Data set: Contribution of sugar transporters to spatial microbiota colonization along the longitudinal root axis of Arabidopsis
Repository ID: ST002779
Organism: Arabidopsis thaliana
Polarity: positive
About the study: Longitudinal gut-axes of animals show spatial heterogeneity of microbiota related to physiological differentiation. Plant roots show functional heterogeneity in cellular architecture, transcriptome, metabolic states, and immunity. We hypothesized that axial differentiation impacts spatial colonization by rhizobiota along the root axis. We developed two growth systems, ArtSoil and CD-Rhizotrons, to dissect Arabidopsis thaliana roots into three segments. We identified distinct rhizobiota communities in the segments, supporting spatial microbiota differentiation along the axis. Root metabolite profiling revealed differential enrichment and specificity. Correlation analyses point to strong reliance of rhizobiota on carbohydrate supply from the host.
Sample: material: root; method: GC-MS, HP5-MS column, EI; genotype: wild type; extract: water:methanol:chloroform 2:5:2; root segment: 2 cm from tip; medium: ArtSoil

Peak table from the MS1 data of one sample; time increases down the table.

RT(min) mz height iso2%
24.85 343.024 3.5e3 -
24.85 329.025 2.6e3 -
24.88 210.027 2.2e3 -
24.89 329.028 3.0e3 -
24.89 195.049 2.1e3 -
24.89 315.027 2.1e3 -
24.93 207.156 3.8e3 -
24.93 250.986 2.0e3 -
24.94 192.992 4.6e3 -
24.94 327.022 9.0e3 -
24.95 329.027 2.8e3 -
24.96 269.038 2.5e3 -
25.00 343.028 3.4e3 -
25.01 192.992 4.8e3 -
25.04 269.038 2.6e3 -
25.04 403.039 2.3e3 -
25.04 266.018 2.0e3 -
25.07 327.022 8.7e3 -
25.07 207.156 3.6e3 -
25.09 329.027 3.1e3 -
25.09 210.025 2.0e3 -
25.10 403.034 2.2e3 -
25.13 343.031 3.0e3 -
25.14 343.026 3.3e3 -
25.16 403.035 2.4e3 -
25.16 332.061 2.0e3 -
25.17 269.037 2.4e3 -
25.19 332.058 2.0e3 -
25.20 328.026 3.2e3 -
25.21 207.156 3.6e3 -
25.22 195.046 2.0e3 -
25.22 329.029 2.7e3 -
25.23 266.014 2.0e3 -
25.23 343.024 3.7e3 -
25.24 269.035 2.6e3 -
25.27 207.156 3.7e3 -
25.28 343.028 3.5e3 -
25.30 269.031 2.2e3 -
25.32 195.043 2.3e3 -
25.33 207.156 3.5e3 -
25.36 269.033 2.1e3 -
25.38 329.027 2.7e3 -
25.40 343.024 3.2e3 -
25.41 269.033 2.5e3 -
25.43 328.028 3.1e3 -
25.44 431.079 2.0e3 -
25.45 102.965 2.0e3 -
25.46 327.022 9.0e3 -
25.46 329.025 2.6e3 -
25.46 195.045 2.0e3 -
25.48 269.036 2.6e3 -
25.48 191.999 2.8e3 -
25.50 332.057 2.0e3 -
25.52 403.038 2.2e3 -
25.52 332.061 2.1e3 -
25.54 207.156 3.6e3 -
25.55 164.982 2.0e3 -
25.57 250.988 2.0e3 -
25.58 269.033 2.2e3 -
25.59 149.051 4.8e3 -
25.59 195.049 2.1e3 -
25.61 269.028 2.5e3 -
25.61 403.030 2.2e3 -
25.61 268.012 2.0e3 -
25.62 221.080 7.4e3 -
25.62 329.026 2.7e3 -
25.62 295.096 2.0e3 -
25.63 504.098 2.1e3 -
25.63 267.002 6.1e3 -
25.63 343.022 4.0e3 -
25.63 431.078 3.5e3 -
25.63 268.018 2.0e3 -
25.64 210.026 2.0e3 -
25.66 192.991 4.8e3 -
25.66 266.016 2.1e3 -
25.67 269.031 2.1e3 -
25.67 250.984 2.1e3 -
25.69 269.036 2.4e3 -
25.69 332.058 2.0e3 -
25.69 647.409 5.4e3 -
25.69 662.430 3.0e3 -
25.69 316.193 2.6e3 -
25.70 195.048 2.0e3 -
25.70 343.026 3.4e3 -
25.71 328.023 3.0e3 -
25.72 207.155 3.8e3 -
25.72 329.024 2.6e3 -
25.74 162.968 2.5e3 -
25.75 329.027 2.5e3 -
25.76 403.035 2.5e3 -
25.76 269.036 2.6e3 -
25.78 195.045 2.0e3 -
25.79 328.028 3.1e3 -
25.83 191.998 2.5e3 -
25.84 328.026 3.0e3 -
25.84 269.033 2.3e3 -
25.85 192.991 4.7e3 -
25.86 343.025 3.5e3 -
25.87 403.036 2.4e3 -
25.91 267.004 5.4e3 -
25.97 96.999 2.1e3 -
